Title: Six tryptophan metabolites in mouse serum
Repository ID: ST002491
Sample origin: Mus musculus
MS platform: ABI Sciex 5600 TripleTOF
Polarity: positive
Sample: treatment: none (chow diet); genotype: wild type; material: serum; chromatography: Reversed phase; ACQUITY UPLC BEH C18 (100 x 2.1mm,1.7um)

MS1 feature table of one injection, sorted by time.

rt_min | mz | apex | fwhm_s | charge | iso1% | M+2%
13.30 | 535.331 | 4.6e2 | 28 | - | - | -
13.30 | 896.532 | 4.3e2 | 57 | - | - | -
13.30 | 716.556 | 4.1e2 | 41 | - | - | -
13.30 | 126.961 | 3.9e2 | 67 | - | - | -
13.34 | 835.661 | 1.0e3 | 39 | - | - | -
13.34 | 817.556 | 9.8e2 | 28 | 2 | 107 | -
13.34 | 822.525 | 8.7e2 | 21 | - | - | -
13.34 | 788.668 | 8.1e2 | 21 | - | - | -
13.34 | 420.755 | 7.9e2 | 16 | - | - | -
13.34 | 339.162 | 7.7e2 | 34 | - | - | -
13.34 | 563.367 | 7.4e2 | 18 | - | - | -
13.34 | 249.185 | 5.3e2 | 34 | - | - | -
13.34 | 775.571 | 4.8e2 | 34 | - | - | -
13.38 | 816.547 | 1.1e3 | 18 | - | - | -
13.38 | 740.431 | 7.6e2 | 31 | - | - | -
13.38 | 780.073 | 7.1e2 | 26 | - | - | -
13.38 | 867.645 | 4.8e2 | 31 | - | - | -
13.38 | 822.590 | 4.2e2 | 16 | - | - | -
13.43 | 432.249 | 1.4e3 | 36 | - | - | -
13.43 | 841.329 | 1.2e3 | 23 | - | - | -
13.43 | 701.549 | 8.9e2 | 39 | - | - | -
13.43 | 523.352 | 8.8e2 | 28 | - | - | -
13.47 | 779.533 | 1.2e3 | 23 | - | - | -
13.47 | 836.662 | 8.1e2 | 23 | - | - | -
13.47 | 433.250 | 7.9e2 | 26 | - | - | -
13.47 | 796.522 | 7.0e2 | 41 | - | - | -
13.51 | 778.526 | 1.1e3 | 26 | - | - | -
13.51 | 792.703 | 1.1e3 | 39 | - | - | -
13.51 | 568.874 | 1.1e3 | 10 | - | - | -
13.51 | 371.358 | 6.3e2 | 60 | - | - | -
13.56 | 835.029 | 9.8e2 | 21 | - | - | -
13.56 | 701.557 | 9.6e2 | 41 | - | - | -
13.56 | 419.749 | 8.8e2 | 21 | - | - | -
13.60 | 746.566 | 1.4e3 | 39 | - | - | -
13.60 | 524.850 | 1.3e3 | 13 | - | - | -
13.60 | 865.527 | 1.2e3 | 23 | - | - | -
13.60 | 546.860 | 9.7e2 | 16 | - | - | -
13.60 | 226.179 | 9.5e2 | 16 | - | - | -
13.60 | 789.621 | 9.4e2 | 26 | - | - | -
13.60 | 319.157 | 8.6e2 | 21 | - | - | -
13.60 | 750.536 | 7.9e2 | 21 | - | - | -
13.64 | 228.196 | 1.3e3 | 21 | - | - | -
13.64 | 786.519 | 1.3e3 | 23 | - | - | -
13.64 | 385.165 | 1.2e3 | 44 | - | - | -
13.64 | 244.190 | 9.6e2 | 18 | - | - | -
13.64 | 868.690 | 9.5e2 | 21 | - | - | -
13.64 | 505.308 | 9.0e2 | 13 | - | - | -
13.64 | 706.534 | 8.2e2 | 36 | - | - | -
13.69 | 432.748 | 1.3e3 | 41 | - | - | -
13.69 | 774.564 | 1.1e3 | 18 | - | - | -
13.69 | 406.746 | 8.9e2 | 34 | - | - | -
13.73 | 826.589 | 1.1e3 | 26 | - | - | -
13.73 | 899.581 | 1.1e3 | 18 | - | - | -
13.73 | 83.996 | 8.7e2 | 98 | - | - | -
13.77 | 812.600 | 1.3e3 | 31 | - | - | -
13.77 | 934.520 | 1.2e3 | 26 | - | - | -
13.77 | 578.392 | 1.1e3 | 16 | - | - | -
13.81 | 874.577 | 1.0e3 | 41 | - | - | -
13.81 | 740.521 | 9.2e2 | 36 | - | - | -
13.99 | 663.454 | 1.3e3 | 36 | - | - | -
14.03 | 525.370 | 1.4e3 | 23 | - | - | -
14.07 | 831.563 | 1.2e3 | 23 | - | - | -
14.07 | 574.377 | 1.0e3 | 26 | - | - | -
14.07 | 811.036 | 9.2e2 | 21 | - | - | -
14.12 | 793.590 | 1.4e3 | 18 | - | - | -
14.12 | 869.580 | 1.4e3 | 10 | - | - | -
14.12 | 792.692 | 1.3e3 | 21 | - | - | -
14.12 | 878.543 | 9.2e2 | 23 | - | - | -
14.16 | 791.577 | 1.2e3 | 26 | - | - | -
14.20 | 596.384 | 1.4e3 | 31 | - | - | -
14.20 | 676.417 | 1.1e3 | 18 | - | - | -
14.20 | 122.096 | 5.2e2 | 23 | - | - | -
14.25 | 866.574 | 1.4e3 | 26 | - | - | -
14.29 | 693.431 | 7.5e2 | 18 | - | - | -
14.33 | 612.415 | 1.1e3 | 18 | - | - | -
14.51 | 685.458 | 1.4e3 | 10 | - | - | -
14.51 | 369.351 | 9.3e2 | 23 | - | - | -
14.51 | 650.397 | 5.8e2 | 13 | - | - | -
14.55 | 339.162 | 1.4e3 | 10 | - | - | -
14.55 | 706.975 | 9.7e2 | 18 | - | - | -
14.55 | 727.560 | 8.2e2 | 18 | - | - | -
14.55 | 407.848 | 8.1e2 | 18 | - | - | -
14.59 | 469.182 | 1.3e3 | 23 | - | - | -
14.72 | 344.289 | 1.3e3 | 54 | - | - | -
14.72 | 124.086 | 5.7e2 | 36 | - | - | -
14.72 | 674.443 | 5.7e2 | 18 | - | - | -
14.72 | 718.573 | 3.9e2 | 16 | - | - | -
14.76 | 419.746 | 1.4e3 | 39 | - | - | -
14.76 | 352.290 | 1.1e3 | 70 | - | - | -
14.76 | 319.160 | 7.8e2 | 18 | - | - | -
14.81 | 610.404 | 1.3e3 | 16 | - | - | -
14.81 | 545.874 | 1.3e3 | 21 | - | - | -
14.81 | 401.265 | 1.2e3 | 8 | - | - | -
14.81 | 421.251 | 9.0e2 | 16 | - | - | -
14.81 | 435.302 | 6.8e2 | 23 | - | - | -
14.81 | 69.993 | 4.3e2 | 28 | - | - | -
14.85 | 769.594 | 1.3e3 | 21 | - | - | -
14.85 | 609.388 | 9.9e2 | 21 | - | - | -
14.85 | 664.417 | 9.9e2 | 18 | - | - | -
14.85 | 609.470 | 9.4e2 | 39 | - | - | -
14.85 | 812.030 | 9.3e2 | 16 | - | - | -
14.89 | 399.261 | 1.4e3 | 60 | - | - | -
14.89 | 794.061 | 1.4e3 | 16 | - | - | -
14.89 | 676.540 | 1.2e3 | 13 | - | - | -
14.89 | 858.589 | 1.0e3 | 23 | - | - | -
14.89 | 284.293 | 8.6e2 | 13 | - | - | -
14.89 | 406.748 | 7.5e2 | 18 | - | - | -
14.94 | 599.382 | 1.2e3 | 21 | - | - | -
14.94 | 842.396 | 1.1e3 | 18 | - | - | -
14.94 | 854.562 | 1.1e3 | 28 | - | - | -
14.94 | 813.021 | 8.2e2 | 21 | - | - | -
14.98 | 409.246 | 1.3e3 | 10 | - | - | -
14.98 | 799.537 | 1.1e3 | 23 | - | - | -
15.02 | 691.958 | 1.4e3 | 10 | - | - | -
15.02 | 574.891 | 1.1e3 | 13 | - | - | -
15.02 | 724.521 | 1.0e3 | 21 | - | - | -
15.02 | 371.262 | 9.9e2 | 23 | - | - | -
15.02 | 902.536 | 8.9e2 | 13 | - | - | -
15.02 | 881.467 | 5.5e2 | 23 | - | - | -
15.07 | 795.565 | 1.3e3 | 26 | - | - | -
15.07 | 799.521 | 1.2e3 | 18 | - | - | -
15.07 | 962.561 | 8.4e2 | 21 | - | - | -
15.11 | 184.072 | 1.2e3 | 41 | - | - | -
15.11 | 319.162 | 1.1e3 | 28 | - | - | -
15.11 | 84.994 | 4.5e2 | 34 | - | - | -
15.15 | 823.593 | 1.4e3 | 49 | - | - | -
15.15 | 706.473 | 1.3e3 | 31 | - | - | -
15.15 | 800.572 | 8.9e2 | 23 | - | - | -
15.15 | 397.380 | 8.0e2 | 34 | - | - | -
15.15 | 647.939 | 7.5e2 | 18 | - | - | -
15.15 | 340.183 | 7.0e2 | 13 | - | - | -
15.20 | 622.402 | 1.4e3 | 47 | - | - | -
15.20 | 814.796 | 1.4e3 | 21 | - | - | -
15.20 | 792.042 | 1.3e3 | 21 | - | - | -
15.20 | 594.441 | 1.3e3 | 52 | - | - | -
15.20 | 812.042 | 9.0e2 | 18 | - | - | -
15.24 | 816.638 | 1.3e3 | 21 | - | - | -
15.24 | 623.500 | 1.2e3 | 31 | - | - | -
15.24 | 776.577 | 7.9e2 | 47 | - | - | -
15.24 | 757.586 | 6.1e2 | 31 | - | - | -
15.28 | 793.595 | 1.4e3 | 34 | - | - | -
15.28 | 820.594 | 1.3e3 | 13 | - | - | -
15.28 | 749.527 | 1.0e3 | 34 | - | - | -
15.33 | 409.752 | 1.4e3 | 16 | - | - | -
15.33 | 750.548 | 1.2e3 | 13 | - | - | -
15.33 | 751.545 | 1.1e3 | 36 | - | - | -
15.33 | 821.525 | 6.4e2 | 39 | - | - | -
15.37 | 782.640 | 1.0e3 | 26 | - | - | -
15.37 | 544.336 | 7.0e2 | 34 | - | - | -
15.41 | 792.694 | 1.3e3 | 26 | - | - | -
15.41 | 800.516 | 1.2e3 | 31 | - | - | -
15.41 | 650.427 | 6.9e2 | 26 | - | - | -
15.45 | 846.532 | 1.3e3 | 16 | - | - | -
15.45 | 411.263 | 7.7e2 | 28 | - | - | -
15.45 | 309.128 | 6.5e2 | 18 | - | - | -
15.45 | 399.341 | 6.1e2 | 23 | - | - | -
15.50 | 787.023 | 1.4e3 | 21 | - | - | -
15.50 | 319.158 | 1.3e3 | 28 | - | - | -
15.50 | 719.571 | 8.8e2 | 28 | - | - | -
15.50 | 704.442 | 8.3e2 | 31 | - | - | -
15.54 | 801.017 | 1.4e3 | 21 | - | - | -
15.54 | 339.164 | 1.1e3 | 18 | - | - | -
15.54 | 778.071 | 1.0e3 | 16 | - | - | -
15.54 | 496.374 | 9.5e2 | 10 | - | - | -
15.58 | 817.556 | 1.4e3 | 16 | - | - | -
15.58 | 842.389 | 1.1e3 | 16 | - | - | -
15.58 | 497.343 | 6.5e2 | 26 | - | - | -
15.58 | 338.168 | 6.5e2 | 18 | - | - | -
15.58 | 390.773 | 6.3e2 | 18 | - | - | -
15.63 | 824.583 | 1.3e3 | 23 | - | - | -
15.63 | 409.243 | 1.3e3 | 18 | - | - | -
15.63 | 798.582 | 7.3e2 | 18 | - | - | -
15.63 | 809.651 | 6.2e2 | 34 | - | - | -
15.67 | 420.745 | 1.2e3 | 31 | - | - | -
15.67 | 570.278 | 1.1e3 | 21 | - | - | -
15.67 | 674.438 | 1.1e3 | 28 | - | - | -
15.67 | 504.346 | 8.2e2 | 28 | - | - | -
15.67 | 795.061 | 7.6e2 | 10 | - | - | -
15.71 | 774.554 | 1.2e3 | 16 | - | - | -
15.71 | 742.568 | 1.1e3 | 26 | - | - | -
15.71 | 791.684 | 1.0e3 | 47 | - | - | -
15.71 | 855.567 | 8.5e2 | 13 | - | - | -
15.71 | 806.059 | 8.0e2 | 23 | - | - | -
15.71 | 679.439 | 7.3e2 | 16 | - | - | -
15.71 | 787.510 | 5.7e2 | 21 | - | - | -
15.76 | 421.253 | 9.2e2 | 16 | - | - | -
15.76 | 793.714 | 6.1e2 | 21 | - | - | -
15.80 | 410.759 | 1.4e3 | 31 | - | - | -
15.80 | 795.608 | 1.1e3 | 41 | - | - | -
15.80 | 798.027 | 8.7e2 | 23 | - | - | -
15.80 | 546.277 | 8.3e2 | 18 | - | - | -
15.80 | 716.519 | 7.3e2 | 34 | - | - | -
15.80 | 391.275 | 6.1e2 | 21 | - | - | -
15.84 | 670.923 | 1.0e3 | 13 | - | - | -
15.93 | 797.531 | 1.4e3 | 26 | - | - | -
15.93 | 864.467 | 1.3e3 | 26 | - | - | -
15.93 | 806.028 | 1.2e3 | 16 | - | - | -
15.93 | 744.475 | 5.7e2 | 39 | - | - | -
16.02 | 906.561 | 1.4e3 | 36 | - | - | -
16.02 | 691.563 | 1.4e3 | 39 | - | - | -
16.02 | 445.365 | 9.1e2 | 18 | - | - | -
16.06 | 790.040 | 1.1e3 | 10 | - | - | -
16.06 | 705.580 | 9.4e2 | 16 | - | - | -
16.06 | 930.560 | 4.7e2 | 16 | - | - | -
16.10 | 407.747 | 1.2e3 | 39 | - | - | -
16.10 | 385.291 | 9.8e2 | 16 | - | - | -
16.10 | 435.305 | 8.3e2 | 18 | - | - | -
16.10 | 836.540 | 6.3e2 | 21 | - | - | -
16.10 | 849.555 | 5.2e2 | 18 | - | - | -
16.15 | 867.641 | 1.3e3 | 39 | - | - | -
16.15 | 814.554 | 1.2e3 | 18 | - | - | -
16.15 | 786.527 | 8.1e2 | 31 | - | - | -
16.15 | 359.150 | 7.6e2 | 13 | - | - | -
16.19 | 411.264 | 9.6e2 | 41 | - | - | -
16.19 | 811.519 | 7.4e2 | 31 | - | - | -
16.19 | 740.557 | 5.3e2 | 26 | - | - | -
16.23 | 408.244 | 1.2e3 | 41 | - | - | -
16.23 | 863.405 | 8.6e2 | 34 | - | - | -
16.23 | 734.563 | 7.0e2 | 34 | - | - | -
16.23 | 847.551 | 5.9e2 | 23 | - | - | -
16.23 | 662.441 | 5.0e2 | 18 | - | - | -
16.23 | 714.535 | 3.5e2 | 28 | - | - | -
16.27 | 812.027 | 1.2e3 | 13 | 2 | 113 | -
16.27 | 825.535 | 1.2e3 | 21 | - | - | -
16.27 | 817.553 | 1.0e3 | 18 | - | - | -
16.27 | 711.536 | 1.0e3 | 26 | - | - | -
16.27 | 892.872 | 1.0e3 | 23 | - | - | -
16.27 | 786.508 | 8.6e2 | 18 | - | - | -
16.27 | 878.536 | 7.7e2 | 49 | - | - | -
16.27 | 795.064 | 7.3e2 | 13 | - | - | -
16.27 | 126.961 | 7.1e2 | 122 | - | - | -
16.32 | 410.764 | 1.4e3 | 31 | - | - | -
16.32 | 337.277 | 1.1e3 | 23 | - | - | -
16.32 | 811.028 | 1.1e3 | 44 | - | - | -
16.32 | 805.051 | 9.6e2 | 28 | - | - | -
16.32 | 814.796 | 7.4e2 | 41 | - | - | -
16.32 | 824.574 | 6.3e2 | 28 | - | - | -
16.32 | 814.569 | 4.5e2 | 21 | - | - | -
16.32 | 838.627 | 4.5e2 | 26 | - | - | -
16.36 | 821.519 | 6.4e2 | 21 | - | - | -
16.36 | 309.279 | 6.1e2 | 13 | - | - | -
16.36 | 747.585 | 5.9e2 | 18 | - | - | -
16.36 | 309.130 | 5.7e2 | 36 | - | - | -
16.36 | 98.961 | 2.9e2 | 18 | - | - | -
16.40 | 826.533 | 1.4e3 | 36 | - | - | -
16.40 | 859.603 | 1.4e3 | 26 | - | - | -
16.40 | 856.570 | 1.3e3 | 13 | - | - | -
16.40 | 823.532 | 1.3e3 | 21 | 2 | 67 | -
16.40 | 800.028 | 1.1e3 | 49 | - | - | -
16.40 | 812.040 | 1.0e3 | 21 | - | - | -
16.40 | 801.030 | 9.4e2 | 23 | - | - | -
16.40 | 497.343 | 5.0e2 | 28 | - | - | -
16.40 | 143.958 | 3.6e2 | 36 | - | - | -
16.45 | 822.552 | 1.3e3 | 26 | - | - | -
16.45 | 796.523 | 8.8e2 | 34 | - | - | -
16.45 | 905.477 | 5.6e2 | 44 | - | - | -
16.45 | 836.530 | 5.5e2 | 28 | - | - | -
16.49 | 361.165 | 1.2e3 | 47 | - | - | -
16.49 | 367.333 | 7.4e2 | 54 | - | - | -
16.49 | 418.743 | 7.3e2 | 28 | - | - | -
16.49 | 801.578 | 7.0e2 | 44 | - | - | -
16.49 | 852.594 | 6.0e2 | 13 | - | - | -
16.49 | 184.073 | 5.0e2 | 16 | - | - | -
16.53 | 410.761 | 1.3e3 | 54 | - | - | -
16.53 | 732.598 | 1.2e3 | 18 | - | - | -
16.53 | 793.048 | 8.4e2 | 57 | - | - | -
16.53 | 842.562 | 8.2e2 | 31 | - | - | -
16.53 | 337.165 | 8.1e2 | 52 | - | - | -
16.53 | 725.541 | 7.9e2 | 26 | - | - | -
16.53 | 801.537 | 7.6e2 | 36 | 2 | 59 | -
16.53 | 431.746 | 6.4e2 | 23 | - | - | -
16.53 | 745.474 | 6.1e2 | 21 | - | - | -
16.53 | 435.807 | 4.5e2 | 41 | - | - | -
16.53 | 350.292 | 3.7e2 | 39 | - | - | -
16.58 | 816.636 | 1.1e3 | 28 | - | - | -
16.58 | 751.543 | 1.1e3 | 39 | - | - | -
16.58 | 791.539 | 1.0e3 | 21 | - | - | -
16.58 | 798.594 | 9.9e2 | 34 | - | - | -
16.58 | 504.341 | 8.9e2 | 52 | - | - | -
16.58 | 781.080 | 8.8e2 | 41 | - | - | -
16.58 | 822.522 | 6.5e2 | 26 | 2 | 99 | -
16.58 | 709.510 | 6.3e2 | 23 | - | - | -
16.62 | 817.556 | 9.7e2 | 28 | - | - | -
16.62 | 892.881 | 8.5e2 | 26 | - | - | -
16.62 | 868.699 | 8.0e2 | 13 | - | - | -
16.62 | 870.542 | 7.5e2 | 26 | - | - | -
16.62 | 814.033 | 5.1e2 | 18 | - | - | -
16.62 | 433.253 | 4.7e2 | 41 | - | - | -
16.62 | 804.625 | 4.6e2 | 26 | - | - | -
16.66 | 823.548 | 1.0e3 | 21 | - | - | -
16.66 | 743.571 | 8.8e2 | 28 | - | - | -
16.66 | 717.522 | 7.4e2 | 54 | - | - | -
16.66 | 762.523 | 5.2e2 | 21 | - | - | -
16.66 | 733.604 | 4.1e2 | 26 | - | - | -
16.66 | 869.526 | 3.6e2 | 23 | - | - | -
16.71 | 823.535 | 1.1e3 | 23 | - | - | -
16.71 | 812.027 | 8.7e2 | 34 | - | - | -
16.71 | 844.520 | 7.6e2 | 21 | - | - | -
16.71 | 816.541 | 7.2e2 | 41 | - | - | -
16.71 | 864.641 | 5.5e2 | 23 | - | - | -
16.71 | 930.566 | 5.4e2 | 26 | - | - | -
16.71 | 815.538 | 5.0e2 | 18 | - | - | -
16.71 | 600.508 | 4.4e2 | 21 | - | - | -
16.75 | 836.604 | 1.1e3 | 21 | - | - | -
16.75 | 810.532 | 8.9e2 | 28 | - | - | -
16.75 | 505.349 | 5.2e2 | 39 | - | - | -
16.75 | 423.259 | 5.1e2 | 28 | - | - | -
16.75 | 775.539 | 4.6e2 | 18 | - | - | -
16.79 | 848.558 | 1.4e3 | 47 | - | - | -
16.79 | 890.758 | 8.1e2 | 41 | - | - | -
16.79 | 852.553 | 6.3e2 | 31 | - | - | -
16.79 | 892.588 | 6.3e2 | 49 | - | - | -
16.79 | 570.455 | 6.2e2 | 13 | - | - | -
16.79 | 575.409 | 6.0e2 | 10 | - | - | -
16.79 | 825.601 | 4.7e2 | 18 | - | - | -
16.79 | 678.470 | 4.6e2 | 26 | - | - | -
16.79 | 509.277 | 4.2e2 | 28 | - | - | -
16.84 | 838.616 | 8.7e2 | 44 | - | - | -
16.84 | 815.565 | 8.5e2 | 16 | - | - | -
16.84 | 806.058 | 7.3e2 | 39 | - | - | -
16.84 | 807.062 | 7.0e2 | 16 | - | - | -
16.84 | 868.521 | 6.7e2 | 21 | - | - | -
16.88 | 336.325 | 1.4e3 | 18 | - | - | -
16.88 | 421.350 | 8.2e2 | 16 | - | - | -
16.88 | 432.753 | 7.4e2 | 60 | - | - | -
16.88 | 720.549 | 3.6e2 | 21 | - | - | -
16.92 | 817.585 | 1.3e3 | 44 | - | - | -
16.92 | 359.313 | 1.0e3 | 16 | - | - | -
16.92 | 721.580 | 9.8e2 | 31 | - | - | -
16.92 | 819.065 | 9.3e2 | 16 | - | - | -
16.92 | 801.676 | 8.6e2 | 78 | - | - | -
16.92 | 385.342 | 6.3e2 | 41 | - | - | -
16.92 | 813.040 | 5.9e2 | 26 | - | - | -
16.92 | 787.031 | 5.6e2 | 28 | - | - | -
16.92 | 837.670 | 5.6e2 | 26 | - | - | -
16.97 | 438.376 | 1.3e3 | 23 | - | - | -
16.97 | 826.584 | 1.1e3 | 39 | - | - | -
16.97 | 774.631 | 7.7e2 | 36 | - | - | -
16.97 | 377.325 | 6.9e2 | 18 | - | - | -
16.97 | 510.435 | 6.8e2 | 10 | - | - | -
16.97 | 526.430 | 6.4e2 | 23 | - | - | -
16.97 | 423.770 | 6.0e2 | 41 | - | - | -
16.97 | 789.534 | 5.8e2 | 52 | - | - | -
17.01 | 422.382 | 1.4e3 | 16 | - | - | -
17.01 | 577.516 | 1.1e3 | 18 | - | - | -
17.01 | 482.402 | 1.0e3 | 21 | - | - | -
17.01 | 341.305 | 9.1e2 | 28 | - | - | -
17.01 | 813.607 | 8.2e2 | 23 | - | - | -
17.01 | 800.531 | 8.1e2 | 16 | - | - | -
17.01 | 755.541 | 7.4e2 | 54 | - | - | -
17.01 | 385.336 | 6.0e2 | 23 | - | - | -
17.05 | 793.554 | 1.4e3 | 34 | - | - | -
17.05 | 394.690 | 1.3e3 | 13 | - | - | -
17.05 | 752.554 | 1.3e3 | 23 | - | - | -
17.05 | 122.096 | 1.2e3 | 39 | - | - | -
17.05 | 421.250 | 1.1e3 | 47 | - | - | -
17.05 | 411.259 | 9.4e2 | 13 | - | - | -
17.05 | 397.180 | 9.2e2 | 39 | - | - | -
17.05 | 848.623 | 7.5e2 | 23 | - | - | -
17.05 | 84.994 | 4.3e2 | 60 | - | - | -
17.09 | 780.076 | 1.4e3 | 16 | - | - | -
17.09 | 384.369 | 1.2e3 | 83 | - | - | -
17.09 | 754.572 | 1.0e3 | 18 | - | - | -
17.09 | 841.330 | 9.8e2 | 28 | - | - | -
17.09 | 782.089 | 7.2e2 | 21 | - | - | -
17.09 | 344.693 | 6.6e2 | 23 | - | - | -
17.09 | 794.063 | 4.7e2 | 31 | - | - | -
17.09 | 188.647 | 4.6e2 | 18 | - | - | -
17.14 | 717.585 | 1.3e3 | 54 | - | - | -
17.14 | 788.616 | 1.3e3 | 34 | - | - | -
17.14 | 836.541 | 1.3e3 | 31 | - | - | -
17.14 | 742.530 | 1.2e3 | 34 | - | - | -
17.14 | 846.542 | 1.2e3 | 52 | - | - | -
17.14 | 849.555 | 1.1e3 | 26 | - | - | -
17.14 | 823.600 | 1.1e3 | 34 | - | - | -
17.14 | 718.574 | 9.0e2 | 28 | - | - | -
17.18 | 775.565 | 1.3e3 | 31 | - | - | -
17.18 | 303.303 | 1.3e3 | 18 | - | - | -
17.18 | 724.548 | 1.2e3 | 13 | - | - | -
17.18 | 767.538 | 1.2e3 | 23 | - | - | -
17.18 | 664.444 | 1.2e3 | 28 | - | - | -
17.18 | 83.996 | 1.1e3 | 114 | - | - | -
17.18 | 309.130 | 9.6e2 | 10 | - | - | -
17.18 | 599.500 | 9.3e2 | 91 | - | - | -
17.18 | 435.310 | 6.6e2 | 13 | - | - | -
17.22 | 399.262 | 1.4e3 | 18 | - | - | -
17.22 | 788.539 | 1.2e3 | 23 | - | - | -
17.22 | 724.529 | 8.5e2 | 28 | - | - | -
17.22 | 583.322 | 6.6e2 | 21 | - | - | -
17.27 | 807.056 | 1.2e3 | 21 | - | - | -
17.27 | 433.753 | 5.5e2 | 60 | - | - | -
17.31 | 813.553 | 1.1e3 | 23 | - | - | -
17.31 | 420.246 | 8.8e2 | 23 | - | - | -
17.31 | 773.542 | 7.2e2 | 16 | - | - | -
17.31 | 849.655 | 5.0e2 | 23 | - | - | -
17.31 | 840.586 | 4.2e2 | 18 | - | - | -
17.35 | 741.520 | 1.4e3 | 26 | - | - | -
17.35 | 774.553 | 1.4e3 | 49 | - | - | -
17.35 | 865.526 | 1.3e3 | 23 | - | - | -
17.35 | 706.495 | 1.3e3 | 10 | - | - | -
